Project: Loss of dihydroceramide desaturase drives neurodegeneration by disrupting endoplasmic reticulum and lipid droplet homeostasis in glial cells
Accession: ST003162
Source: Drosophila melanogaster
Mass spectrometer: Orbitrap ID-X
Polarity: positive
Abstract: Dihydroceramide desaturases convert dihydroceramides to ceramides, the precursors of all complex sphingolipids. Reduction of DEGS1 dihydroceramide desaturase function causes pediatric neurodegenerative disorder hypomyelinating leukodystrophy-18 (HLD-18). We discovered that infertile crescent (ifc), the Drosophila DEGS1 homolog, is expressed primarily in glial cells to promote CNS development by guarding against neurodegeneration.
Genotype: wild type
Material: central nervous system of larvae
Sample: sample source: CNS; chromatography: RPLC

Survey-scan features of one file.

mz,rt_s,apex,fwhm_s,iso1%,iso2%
822.594,196,1.1e5,4,48,-
779.526,196,1.1e5,4,-,-
468.390,196,8.8e4,6,24,-
752.567,196,5.7e4,5,28,-
808.578,196,5.6e4,5,59,-
203.086,197,2.3e5,2,-,-
268.104,197,1.7e5,2,11,-
198.953,197,1.4e5,2,-,-
625.774,197,7.1e4,2,-,-
694.779,197,6.7e4,2,-,-
304.888,197,5.7e4,2,-,-
202.925,197,5.2e4,2,-,-
823.721,197,4.9e4,2,-,-
412.864,199,2.7e5,4,-,-
419.240,199,1.8e5,2,12,-
610.810,199,1.6e5,2,-,-
749.921,199,1.4e5,2,-,-
397.993,199,1.1e5,4,-,-
431.909,199,1.0e5,2,-,-
225.207,199,9.8e4,2,-,-
586.091,199,8.6e4,2,-,-
460.269,199,8.2e4,3,-,-
412.873,199,7.9e4,2,-,-
1056.790,199,7.8e4,3,-,-
430.875,199,7.2e4,2,-,-
273.955,199,6.7e4,2,-,-
354.940,199,6.4e4,2,-,-
1160.684,199,6.4e4,2,-,-
1145.812,199,5.9e4,3,-,-
1094.736,199,5.8e4,4,-,-
253.239,199,5.5e4,2,-,-
556.442,199,5.1e4,2,-,-
484.316,199,4.7e4,3,-,-
376.894,199,4.7e4,2,-,-
396.332,199,1.0e5,3,23,-
484.363,199,9.8e4,4,22,-
520.340,199,9.4e4,5,-,-
370.259,199,8.9e4,3,-,-
470.348,199,8.2e4,3,-,-
691.463,199,5.7e4,3,-,-
